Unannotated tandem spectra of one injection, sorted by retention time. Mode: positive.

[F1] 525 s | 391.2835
131.0876 52 | 140.0502 48 | 166.0917 75 | 180.0635 62 | 195.1246 57 |
221.2328 74 | 250.0897 65 | 251.0552 64 | 251.1578 47 | 254.1474 51 |
259.1298 58 | 260.1508 48 | 293.1650 53 | 307.2583 53 | 315.0063 53 |
318.0941 51 | 321.2292 51 | 322.2431 48 | 353.2771 43 | 358.6829 47 |
359.2561 49 | 368.8256 55 | 371.2951 48 | 382.2201 47 | 388.3905 145 |
389.2644 52 | 389.3113 51 | 391.2819 999

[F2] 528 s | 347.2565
135.0805 56 | 169.0988 54 | 245.0667 55 | 304.2238 58 | 313.1793 55 |
325.8835 63 | 327.3007 47 | 330.9150 56 | 345.1934 48 | 345.2415 153 |
347.2562 999

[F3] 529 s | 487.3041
144.0662 43 | 151.0040 52 | 172.0567 44 | 175.1323 47 | 190.0918 43 |
195.1161 42 | 214.0217 50 | 217.0782 52 | 302.0887 41 | 307.1883 41 |
313.2740 43 | 335.2202 54 | 351.2356 57 | 373.2534 55 | 373.3111 49 |
390.2108 44 | 407.7902 47 | 416.2782 57 | 429.2953 94 | 430.2945 42 |
435.1925 49 | 443.1842 52 | 446.2692 42 | 485.2878 192 | 485.3497 126 |
485.3774 120 | 485.4395 44 | 487.3027 999

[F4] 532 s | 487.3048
129.0718 39 | 135.1173 52 | 149.1290 46 | 153.0907 37 | 226.9521 62 |
234.1941 42 | 243.9241 35 | 281.1951 40 | 303.3144 38 | 333.7009 40 |
335.2149 46 | 338.9607 39 | 340.2187 37 | 349.2464 35 | 352.8936 44 |
375.2477 46 | 381.2981 43 | 389.3737 35 | 407.2426 42 | 425.3104 65 |
427.2675 34 | 433.3052 34 | 449.1749 37 | 453.2988 44 | 455.3631 40 |
485.3442 142 | 485.3861 89 | 487.3016 999

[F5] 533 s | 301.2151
105.0845 70 | 115.0783 68 | 134.8722 82 | 135.1173 71 | 151.1483 65 |
175.1090 73 | 183.1263 61 | 193.1195 58 | 207.1737 81 | 223.9557 58 |
246.0988 65 | 247.0551 58 | 253.0854 71 | 258.2537 53 | 258.2889 65 |
259.2718 70 | 260.1732 76 | 275.2560 62 | 276.1549 61 | 276.2608 58 |
280.9149 61 | 285.1842 55 | 298.3436 75 | 299.1141 58 | 301.2126 999

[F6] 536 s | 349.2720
93.0687 49 | 109.1008 92 | 118.0740 49 | 135.0526 43 | 148.0882 50 |
171.0947 47 | 177.1906 48 | 185.1303 44 | 218.0206 44 | 235.1272 40 |
257.2184 48 | 261.2112 39 | 268.1469 52 | 268.9656 40 | 280.1282 56 |
281.9066 40 | 285.2179 42 | 287.2686 45 | 289.1371 39 | 303.2324 64 |
321.1399 46 | 326.2030 46 | 338.1259 43 | 346.3477 51 | 347.1472 48 |
347.1734 44 | 347.2557 291 | 349.2704 999

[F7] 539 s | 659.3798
173.0974 26 | 179.1246 25 | 231.1342 25 | 257.1899 24 | 257.2441 33 |
294.7347 26 | 295.2077 26 | 313.2038 40 | 329.1828 30 | 331.2190 25 |
346.1701 26 | 389.1817 26 | 413.3404 44 | 413.8493 41 | 422.3458 36 |
422.8555 27 | 481.3844 32 | 498.3888 47 | 502.3170 26 | 539.4274 574 |
540.4305 249 | 541.4359 71 | 543.2830 25 | 577.2143 32 | 582.1357 36 |
597.4823 30 | 656.2889 45 | 659.3758 999

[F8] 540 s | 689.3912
107.0854 50 | 145.1001 40 | 173.0241 39 | 175.1117 41 | 177.0883 41 |
178.0926 49 | 205.0223 41 | 232.1247 47 | 251.1515 40 | 293.1719 40 |
335.2233 49 | 363.1826 43 | 382.7807 46 | 406.1122 48 | 410.2297 42 |
437.2006 48 | 437.2603 60 | 442.3762 39 | 508.3123 40 | 542.4501 41 |
553.1362 45 | 569.4340 47 | 570.4371 87 | 685.4490 77 | 686.4457 73 |
687.3604 47 | 687.4656 81 | 689.3877 999

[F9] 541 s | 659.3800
142.9423 37 | 276.7277 33 | 294.2259 35 | 296.2197 38 | 301.2108 72 |
303.2213 45 | 311.2590 33 | 347.1672 41 | 397.2528 36 | 401.2982 52 |
402.2709 35 | 413.3488 50 | 422.3486 54 | 470.7474 43 | 481.3893 63 |
482.3892 41 | 497.3786 48 | 539.4284 658 | 540.4290 177 | 541.4374 62 |
542.3553 33 | 573.4049 36 | 579.4160 41 | 610.0412 39 | 656.4207 90 |
656.4946 55 | 657.4064 38 | 659.3775 999

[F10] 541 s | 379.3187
95.0822 136 | 133.1007 152 | 137.1354 123 | 145.1026 142 | 149.0952 129 |
151.1803 145 | 152.0969 142 | 185.1332 181 | 187.1045 142 | 236.1734 126 |
249.1841 152 | 265.1344 149 | 277.1795 401 | 278.1817 181 | 295.1900 162 |
301.2118 323 | 302.2109 262 | 313.2032 204 | 313.2524 162 | 329.2046 133 |
331.2212 375 | 350.0880 126 | 359.2109 171 | 362.3260 149 | 365.2490 158 |
377.1476 142 | 377.2769 165 | 379.3174 999

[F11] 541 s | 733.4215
165.0929 96 | 167.0654 91 | 184.8841 75 | 189.1327 83 | 219.1301 77 |
223.1316 75 | 233.1113 87 | 245.1351 135 | 275.1968 131 | 315.1830 77 |
325.2119 89 | 335.2520 77 | 353.2045 79 | 357.2821 79 | 377.2249 77 |
397.1338 85 | 412.2156 79 | 433.2271 95 | 443.1805 77 | 447.0899 75 |
454.1838 87 | 547.8688 96 | 606.4677 79 | 616.4832 87 | 631.4727 79 |
731.4138 98 | 731.4606 110 | 733.4112 999

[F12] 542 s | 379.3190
143.9994 178 | 147.9430 187 | 159.1127 165 | 165.8327 217 | 170.9933 161 |
173.1367 165 | 200.1611 195 | 236.1722 178 | 237.1796 187 | 249.1463 174 |
267.2060 152 | 295.1928 248 | 296.1956 221 | 301.2117 821 | 313.2103 413 |
315.1865 204 | 331.2138 291 | 334.2796 200 | 335.7696 165 | 360.4341 169 |
361.2658 156 | 361.3339 317 | 362.3375 135 | 377.1436 169 | 377.2121 156 |
377.2811 191 | 377.3321 248 | 379.3161 999

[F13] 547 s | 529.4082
98.9747 143 | 123.1160 83 | 135.1175 73 | 147.1137 122 | 217.1933 121 |
235.2037 161 | 281.2473 82 | 291.1664 212 | 292.1662 99 | 300.2216 718 |
300.7220 170 | 301.2209 117 | 320.7260 96 | 330.2310 470 | 330.7311 247 |
331.2354 75 | 332.2227 116 | 350.7439 77 | 360.2395 760 | 360.7433 194 |
361.2439 176 | 379.2157 999 | 380.2169 251 | 439.2341 331 | 440.2375 76 |
469.2926 175 | 474.2250 78 | 529.4040 794

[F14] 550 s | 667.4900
149.0926 48 | 179.1459 47 | 200.1441 46 | 219.2125 65 | 230.1155 66 |
260.0641 51 | 281.1318 45 | 283.1678 56 | 309.0225 46 | 325.1830 48 |
326.1635 57 | 327.2272 311 | 328.2320 119 | 329.1754 47 | 355.1932 50 |
358.2042 60 | 363.2501 999 | 364.2543 384 | 366.2513 51 | 381.3489 47 |
389.1580 61 | 507.4105 47 | 515.3951 46 | 552.3265 46 | 587.4297 53 |
614.3793 73 | 625.4847 51 | 665.2523 46

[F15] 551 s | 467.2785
116.0519 60 | 131.0899 72 | 136.1164 60 | 143.0813 73 | 149.0975 64 |
170.0290 79 | 173.1333 75 | 175.1064 57 | 189.0232 58 | 209.0948 69 |
210.1119 64 | 245.0571 54 | 275.1538 55 | 278.0734 60 | 325.2440 63 |
366.2652 117 | 377.2169 60 | 385.2776 55 | 407.2533 168 | 408.2614 79 |
409.2764 85 | 410.2700 55 | 411.3723 57 | 411.7185 61 | 420.3533 64 |
443.2347 66 | 465.2913 70 | 467.2756 999

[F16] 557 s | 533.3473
111.0796 13 | 119.0885 25 | 196.0574 12 | 243.9435 11 | 271.1511 13 |
281.2626 11 | 336.2239 16 | 354.7140 11 | 363.2563 32 | 435.3472 11 |
447.2673 11 | 465.3205 12 | 471.3075 29 | 473.3280 54 | 474.3235 13 |
474.5516 17 | 475.3293 24 | 496.8239 12 | 497.2987 16 | 507.7748 11 |
513.2386 12 | 516.2494 13 | 530.3167 55 | 530.4149 22 | 530.5242 35 |
531.3295 264 | 531.5297 21 | 533.3455 999

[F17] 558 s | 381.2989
109.1000 89 | 127.1106 72 | 142.0811 29 | 151.0852 29 | 158.9750 25 |
161.1330 36 | 175.9586 41 | 211.0743 23 | 217.1933 19 | 235.2103 25 |
248.0455 19 | 249.2506 19 | 262.1875 27 | 268.1184 39 | 270.3129 20 |
303.1907 27 | 309.2404 26 | 313.2111 20 | 314.2127 21 | 330.1774 22 |
338.1452 21 | 338.7127 22 | 339.7611 21 | 342.2346 21 | 342.7688 24 |
378.2642 21 | 379.2227 73 | 381.2977 999

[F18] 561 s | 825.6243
226.9513 40 | 362.9264 43 | 363.2507 329 | 364.2531 63 | 485.3604 999 |
486.3650 248 | 487.3651 64 | 823.5254 47

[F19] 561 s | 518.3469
145.0426 284 | 148.0350 218 | 155.1782 199 | 166.0559 232 | 190.0563 199 |
192.0784 232 | 212.0320 218 | 221.0707 223 | 222.0774 407 | 226.9562 237 |
227.0973 189 | 242.9245 213 | 244.1421 265 | 270.3188 294 | 276.0909 246 |
281.1053 194 | 307.1154 185 | 378.2654 194 | 382.2981 223 | 413.3802 213 |
431.2615 232 | 451.8539 218 | 457.1876 199 | 500.0091 218 | 515.3389 421 |
516.2589 256 | 516.3340 270 | 518.3477 999

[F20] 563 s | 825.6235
146.1067 30 | 226.9496 90 | 228.0615 33 | 252.8740 33 | 258.1104 35 |
353.1714 33 | 362.9171 30 | 363.2521 513 | 364.2556 101 | 365.2602 45 |
366.2545 31 | 380.2350 36 | 424.2766 33 | 467.1536 33 | 485.3598 999 |
486.3641 342 | 487.3596 71 | 509.0269 35 | 526.3936 41 | 526.4667 34 |
549.1189 41 | 603.1841 31 | 659.4860 33 | 741.5067 33 | 777.9528 32 |
818.8460 32 | 823.4758 59 | 823.5252 41

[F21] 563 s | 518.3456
205.1509 216 | 208.0632 206 | 221.0645 236 | 222.0718 201 | 226.9603 211 |
242.9342 241 | 243.9497 241 | 270.3095 211 | 276.0829 266 | 291.2026 231 |
313.1480 256 | 363.9423 281 | 366.1669 226 | 377.3376 221 | 388.2642 236 |
439.2805 211 | 441.2726 221 | 451.3005 201 | 453.2221 211 | 455.2880 271 |
480.9553 221 | 481.2566 256 | 486.3787 211 | 500.3482 291 | 503.2909 291 |
515.3328 467 | 516.3365 391 | 518.3448 999

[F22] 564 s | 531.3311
105.0725 50 | 158.9674 65 | 166.9807 70 | 192.0897 58 | 235.0453 54 |
258.8208 52 | 261.1057 52 | 262.1519 53 | 277.1886 52 | 335.2201 83 |
337.2270 50 | 448.2108 50 | 451.3470 50 | 453.0358 52 | 460.0014 50 |
460.7146 53 | 468.7725 54 | 471.3077 65 | 472.3171 74 | 473.3313 69 |
498.3157 69 | 504.2180 52 | 511.4592 52 | 528.4048 56 | 529.3185 79 |
529.3714 87 | 529.4073 240 | 531.3285 999

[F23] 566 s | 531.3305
137.0977 78 | 147.1185 65 | 153.9902 56 | 159.9648 80 | 161.0971 54 |
185.0978 54 | 199.1373 66 | 219.0993 68 | 221.1054 56 | 226.9528 72 |
242.8933 60 | 243.9429 56 | 245.0820 59 | 327.2499 62 | 335.2180 156 |
363.2510 81 | 409.2741 116 | 440.2937 60 | 472.3222 66 | 475.2444 72 |
488.3448 62 | 492.2329 59 | 497.3020 71 | 526.8445 86 | 528.2433 69 |
529.3090 131 | 529.4072 333 | 531.3264 999

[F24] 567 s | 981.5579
192.0754 79 | 213.9896 75 | 226.9533 89 | 288.9204 79 | 395.2871 83 |
405.1457 75 | 417.1476 77 | 420.8386 74 | 430.9168 110 | 469.3013 87 |
475.2703 89 | 522.5987 83 | 532.7953 77 | 534.8232 95 | 558.3767 77 |
590.8110 75 | 623.2612 75 | 623.3258 79 | 641.1918 75 | 654.7850 75 |
666.2430 89 | 679.3271 195 | 705.3255 79 | 706.8850 103 | 723.2668 91 |
804.6389 79 | 896.6779 77 | 981.5489 999

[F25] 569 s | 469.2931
109.0987 50 | 109.1133 68 | 165.0902 58 | 187.0962 50 | 225.1249 55 |
226.9502 51 | 275.2033 53 | 278.2493 50 | 287.2248 63 | 290.2144 57 |
347.2188 51 | 351.2274 299 | 352.2315 118 | 387.2796 58 | 393.3508 70 |
400.8029 62 | 404.1890 61 | 405.3824 61 | 411.2986 55 | 425.1740 57 |
450.3487 66 | 453.3296 55 | 466.5335 499 | 467.1999 58 | 467.2871 90 |
467.3554 128 | 467.5366 451 | 469.2941 999

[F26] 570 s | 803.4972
158.9629 117 | 191.1278 87 | 226.9471 388 | 348.1094 86 | 362.9255 157 |
363.2497 716 | 364.2521 152 | 365.2566 90 | 377.2547 162 | 393.3390 106 |
430.9100 89 | 445.3204 128 | 464.3441 140 | 465.3283 90 | 469.1248 95 |
477.3450 95 | 498.8918 86 | 522.5990 100 | 677.4034 87 | 703.5345 101 |
785.4688 93 | 799.2005 98 | 800.4921 131 | 800.5915 92 | 801.2740 134 |
801.4702 215 | 801.5632 168 | 803.4908 999

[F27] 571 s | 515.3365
112.0833 68 | 139.0977 89 | 174.9377 70 | 187.0389 90 | 205.1788 70 |
217.1867 72 | 224.1403 68 | 235.2064 70 | 238.0691 70 | 242.9225 70 |
286.2035 98 | 289.1708 83 | 296.1302 98 | 363.2581 74 | 379.8110 79 |
409.2719 131 | 433.3425 79 | 445.1849 72 | 455.3080 251 | 463.4042 87 |
471.2954 74 | 471.8227 78 | 494.2661 72 | 495.2710 90 | 498.2743 81 |
512.4318 113 | 513.4333 83 | 515.3318 999

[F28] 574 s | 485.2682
161.1025 37 | 200.0515 38 | 226.9476 28 | 231.0739 25 | 318.8547 31 |
348.7044 26 | 349.2881 29 | 360.1550 26 | 417.1932 25 | 429.3009 29 |
440.3780 31 | 444.2961 24 | 444.8207 35 | 463.2168 30 | 471.3527 24 |
471.8756 31 | 482.5215 20 | 483.3616 31 | 485.2670 999

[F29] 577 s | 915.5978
160.0813 37 | 189.1196 41 | 204.9717 44 | 216.9149 34 | 226.9525 120 |
239.1400 34 | 334.0733 42 | 377.2647 36 | 393.0207 41 | 409.2707 96 |
410.2763 63 | 430.9033 42 | 431.3538 36 | 466.5276 95 | 469.2937 999 |
469.3652 66 | 469.3982 35 | 470.2950 380 | 471.3002 85 | 582.8341 41 |
607.1657 41 | 638.3754 36 | 646.8466 35 | 682.3033 37 | 779.5146 35 |
781.5331 37 | 818.6080 38 | 823.5756 36

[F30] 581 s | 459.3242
93.0726 92 | 103.0543 63 | 107.0813 60 | 135.0759 105 | 153.1297 72 |
209.1525 58 | 335.2485 65 | 346.7928 73 | 353.2982 77 | 381.3066 65 |
411.6826 72 | 417.0264 63 | 419.1467 62 | 446.3077 63 | 457.3027 92 |
457.3516 148 | 459.3232 999

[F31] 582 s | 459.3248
45.9878 47 | 147.1136 43 | 149.1265 40 | 160.1234 43 | 175.1472 47 |
203.1000 40 | 217.1954 50 | 226.9501 42 | 247.2427 40 | 248.1637 45 |
254.8965 51 | 255.1730 42 | 257.1832 42 | 313.2766 45 | 319.1738 60 |
321.8712 47 | 328.7023 53 | 341.0782 43 | 359.7651 49 | 361.3259 51 |
397.8157 46 | 427.2034 51 | 428.3519 50 | 445.4033 46 | 457.3166 41 |
457.3631 63 | 459.3211 999

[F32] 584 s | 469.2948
116.0509 15 | 116.0753 5 | 128.1409 13 | 172.1150 44 | 286.0321 8 |
343.2188 14 | 385.2676 22 | 409.2699 65 | 409.3344 8 | 410.2728 21 |
466.5315 51 | 467.3629 9 | 467.5393 29 | 469.2920 999

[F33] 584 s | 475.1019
109.1006 59 | 116.0520 133 | 121.0640 56 | 131.0874 60 | 172.1122 244 |
173.1176 63 | 195.1186 60 | 199.0836 50 | 205.1957 50 | 235.1329 51 |
236.0402 54 | 252.8698 52 | 270.0270 63 | 369.2491 55 | 378.3148 52 |
383.3174 65 | 393.6738 50 | 397.2664 93 | 410.2127 65 | 411.2681 62 |
459.3240 52 | 472.1064 270 | 472.2908 71 | 472.3367 62 | 472.3670 54 |
472.4838 79 | 473.1010 999 | 473.2672 55

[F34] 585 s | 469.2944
116.0514 13 | 172.1142 29 | 173.1155 8 | 385.2689 6 | 395.1602 8 |
405.1934 5 | 409.2685 46 | 410.2719 22 | 449.3410 5 | 464.3083 6 |
466.5331 61 | 467.5366 47 | 469.2917 999

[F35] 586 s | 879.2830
116.0539 73 | 128.1395 66 | 172.1142 239 | 226.9527 48 | 243.0357 51 |
262.2545 73 | 268.0227 54 | 286.0298 101 | 288.0288 58 | 290.2784 49 |
316.1053 43 | 362.9240 59 | 441.3634 69 | 457.2547 48 | 462.9241 45 |
470.9969 64 | 471.1056 999 | 472.1071 248 | 473.1000 745 | 474.0965 114 |
475.0904 108 | 493.5049 46 | 497.3191 48 | 605.4032 48 | 613.2689 44 |
672.6257 76 | 692.6533 44 | 863.7056 59

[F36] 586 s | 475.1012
116.0513 106 | 128.1463 56 | 137.0419 57 | 172.1139 245 | 173.1187 57 |
174.1093 57 | 174.9297 53 | 185.8972 54 | 207.1505 68 | 208.0711 54 |
213.0762 59 | 270.9928 61 | 286.0382 50 | 296.0032 57 | 308.1061 59 |
331.2582 50 | 389.0043 50 | 397.2797 50 | 397.3353 57 | 435.3156 54 |
451.8782 50 | 453.3582 60 | 472.1049 265 | 472.3205 73 | 473.1024 999 |
473.2728 78 | 473.3368 83 | 475.0986 167

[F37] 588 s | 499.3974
90.9837 60 | 158.9658 65 | 185.8866 58 | 192.1830 62 | 226.9499 263 |
229.1954 63 | 281.1785 67 | 317.8277 63 | 331.1717 65 | 353.2041 82 |
362.9228 52 | 365.2943 73 | 413.0602 68 | 441.3174 68 | 456.8297 67 |
464.8236 68 | 483.7998 70 | 496.0333 75 | 496.3024 50 | 497.3331 70 |
499.3966 999

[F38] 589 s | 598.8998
121.0730 112 | 158.9695 87 | 213.1258 94 | 226.9501 77 | 280.2581 98 |
284.2928 89 | 305.0884 79 | 313.2740 81 | 321.2076 79 | 340.3583 83 |
348.1798 98 | 358.2719 92 | 359.1313 100 | 368.3897 79 | 450.3020 89 |
461.7520 81 | 521.3721 83 | 529.3508 77 | 550.2514 83 | 561.5721 92 |
578.6302 81 | 581.3383 83 | 595.9115 77 | 596.0427 106 | 596.5999 102 |
596.9079 85 | 597.3626 79 | 598.8966 999

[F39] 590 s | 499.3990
135.1175 19 | 158.9615 30 | 184.8887 19 | 226.9506 180 | 243.1046 22 |
270.9771 21 | 309.1244 19 | 338.9613 21 | 341.2002 20 | 348.1618 25 |
362.9315 43 | 377.2715 20 | 417.7868 20 | 455.3215 21 | 456.8347 20 |
479.3281 20 | 479.3629 23 | 479.7421 24 | 480.2567 21 | 496.5771 57 |
496.8324 40 | 497.1385 21 | 497.2386 22 | 497.2679 20 | 497.3610 42 |
497.5380 22 | 497.6039 23 | 499.3965 999

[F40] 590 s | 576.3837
156.0845 82 | 188.0996 108 | 208.0802 86 | 226.9526 224 | 286.2478 104 |
291.1989 104 | 294.9400 102 | 327.8951 108 | 337.1462 90 | 361.1943 102 |
371.1574 98 | 374.8938 80 | 393.3512 84 | 396.9833 73 | 424.9159 90 |
430.9270 106 | 455.1049 86 | 495.0549 100 | 511.3461 92 | 528.4042 86 |
535.3859 82 | 565.8916 94 | 573.3099 116 | 573.4148 88 | 574.2109 86 |
574.4044 96 | 574.4694 133 | 576.3834 999

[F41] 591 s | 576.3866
130.1597 95 | 135.0509 93 | 211.0913 76 | 217.0786 84 | 232.1279 111 |
245.1571 86 | 247.1619 80 | 296.0931 86 | 340.1790 99 | 363.2398 74 |
374.2467 78 | 383.2640 90 | 407.1761 103 | 409.2591 76 | 440.9878 74 |
442.8891 69 | 444.8625 76 | 463.3580 76 | 494.6874 130 | 524.2034 101 |
542.4598 111 | 573.3997 284 | 573.4531 55 | 573.9086 105 | 574.3889 166 |
574.4524 135 | 576.3834 999

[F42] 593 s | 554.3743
89.0557 68 | 111.0784 66 | 210.1263 68 | 231.2066 66 | 268.0263 68 |
311.2833 75 | 339.2540 64 | 357.9857 68 | 380.2845 68 | 425.3175 86 |
428.2533 77 | 470.0261 69 | 484.3035 82 | 485.3772 64 | 486.3336 71 |
486.3671 79 | 491.3546 79 | 504.4244 75 | 508.3344 75 | 516.7605 68 |
520.2820 64 | 535.7905 77 | 543.8856 58 | 551.3950 58 | 551.4894 73 |
551.9064 86 | 552.3459 113 | 554.3709 999

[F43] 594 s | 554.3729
171.1052 71 | 198.2340 100 | 210.1033 71 | 222.1366 77 | 279.9152 81 |
314.2472 89 | 383.1935 71 | 391.2812 75 | 391.4820 92 | 412.9836 73 |
417.2374 73 | 419.2889 71 | 441.2842 75 | 448.3321 96 | 473.3028 75 |
486.9617 125 | 489.3187 87 | 505.2028 75 | 508.5366 75 | 508.5905 94 |
515.3230 98 | 532.2930 81 | 540.4355 73 | 544.8818 73 | 551.6296 104 |
552.3884 140 | 552.4299 114 | 554.3710 999

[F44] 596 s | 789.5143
90.9762 87 | 131.0877 98 | 158.9711 112 | 226.9523 145 | 227.9439 143 |
239.1823 85 | 314.2685 89 | 316.2050 83 | 363.9302 85 | 368.3160 106 |
381.2946 83 | 399.3182 116 | 409.2749 85 | 426.2911 100 | 432.1483 89 |
445.3383 96 | 479.2755 98 | 497.2993 89 | 515.8808 110 | 533.2659 276 |
537.7276 83 | 548.3580 85 | 558.3585 93 | 583.3119 87 | 765.9351 95 |
786.0440 89 | 787.5004 127 | 789.5117 999

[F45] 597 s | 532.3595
142.0737 23 | 144.0759 26 | 173.1289 23 | 210.1149 24 | 226.9489 51 |
233.1994 29 | 252.1904 21 | 252.8831 23 | 256.0740 25 | 291.9498 23 |
329.2558 23 | 341.3418 29 | 375.7997 23 | 395.7309 30 | 465.2157 40 |
481.2569 22 | 481.8148 32 | 505.3774 24 | 508.3303 23 | 509.2641 35 |
518.3502 38 | 521.8564 26 | 529.3674 42 | 529.4125 27 | 529.5758 39 |
530.3748 74 | 530.5266 118 | 532.3570 999

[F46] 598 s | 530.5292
147.1186 333 | 158.9646 380 | 166.0584 504 | 166.0969 485 | 177.1271 333 |
184.1757 419 | 210.1207 542 | 215.1853 514 | 226.9486 323 | 232.1278 552 |
234.1274 352 | 323.8959 390 | 354.2695 457 | 366.8941 390 | 395.2242 333 |
405.2143 390 | 421.2476 342 | 465.2083 638 | 466.2230 875 | 470.2811 504 |
489.0679 352 | 522.3729 342 | 527.3315 323 | 527.3918 238 | 528.3366 409 |
528.5320 342 | 530.5278 999

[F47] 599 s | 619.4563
107.0834 107 | 171.1289 84 | 204.1913 94 | 250.2475 86 | 254.2906 107 |
262.2485 145 | 263.1324 119 | 264.2733 101 | 285.2521 77 | 335.0593 77 |
463.3096 103 | 465.2711 88 | 467.3642 94 | 505.2930 94 | 522.5919 84 |
537.3822 115 | 537.4283 96 | 554.3876 105 | 579.3019 80 | 596.8460 88 |
600.4155 77 | 602.5928 88 | 603.5826 109 | 616.4133 105 | 616.5580 92 |
617.2352 77 | 617.4193 136 | 619.4528 999

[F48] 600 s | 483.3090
130.1505 33 | 159.1152 35 | 227.1333 30 | 257.2665 32 | 267.1149 38 |
312.3450 39 | 339.1443 39 | 339.1773 32 | 350.8145 32 | 353.0997 41 |
375.0747 37 | 416.2827 31 | 423.2825 113 | 424.2964 35 | 434.8608 36 |
441.1464 41 | 441.3053 32 | 452.2812 39 | 480.1692 33 | 480.3436 40 |
480.4483 42 | 480.5088 205 | 480.6665 39 | 481.2077 36 | 481.3156 67 |
481.4006 34 | 481.5157 138 | 483.3089 999

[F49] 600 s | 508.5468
226.9503 303 | 251.1232 107 | 253.0603 124 | 254.1404 167 | 256.2599 141 |
257.2610 240 | 266.2763 115 | 284.2882 98 | 298.1548 147 | 315.2961 110 |
324.2435 101 | 351.2397 101 | 382.3992 104 | 405.7714 127 | 432.2954 118 |
463.3106 130 | 465.3263 104 | 465.3836 118 | 467.2302 121 | 476.7907 133 |
504.0449 104 | 505.3049 81 | 505.4381 121 | 506.3305 92 | 506.3748 185 |
508.5432 999

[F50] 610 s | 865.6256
142.9385 88 | 164.9369 84 | 200.9502 84 | 201.0490 97 | 217.9208 95 |
226.9466 212 | 242.9244 111 | 307.1570 84 | 308.1485 88 | 313.2812 102 |
327.0628 102 | 355.1820 99 | 369.2652 86 | 377.2711 95 | 382.1189 86 |
388.8496 93 | 413.2586 127 | 444.2073 106 | 452.3784 88 | 473.1036 90 |
487.3644 145 | 565.7476 95 | 597.4092 88 | 710.5204 95 | 764.4373 86 |
863.5975 170 | 863.7246 90 | 865.6226 999

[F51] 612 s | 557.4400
119.0818 80 | 183.0940 113 | 199.0783 82 | 200.9474 89 | 210.1148 89 |
216.9200 86 | 239.2099 113 | 275.1273 82 | 287.0562 122 | 377.1357 109 |
414.8907 80 | 425.1288 91 | 431.2654 86 | 490.3449 95 | 491.6017 95 |
494.5673 77 | 514.3474 93 | 515.3273 91 | 516.3127 77 | 517.3580 82 |
525.8309 91 | 529.3693 80 | 534.2806 100 | 554.3738 179 | 554.8721 102 |
555.3920 89 | 555.8415 84 | 557.4362 999

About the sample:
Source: Cyanobacteria
MS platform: maXis
Study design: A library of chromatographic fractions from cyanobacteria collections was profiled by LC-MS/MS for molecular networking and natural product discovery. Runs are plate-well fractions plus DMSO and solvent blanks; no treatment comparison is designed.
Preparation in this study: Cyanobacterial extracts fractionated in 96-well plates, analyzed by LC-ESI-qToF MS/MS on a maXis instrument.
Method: LC-ESI-qToF MS/MS, maXis
Project: Cyanobacteria
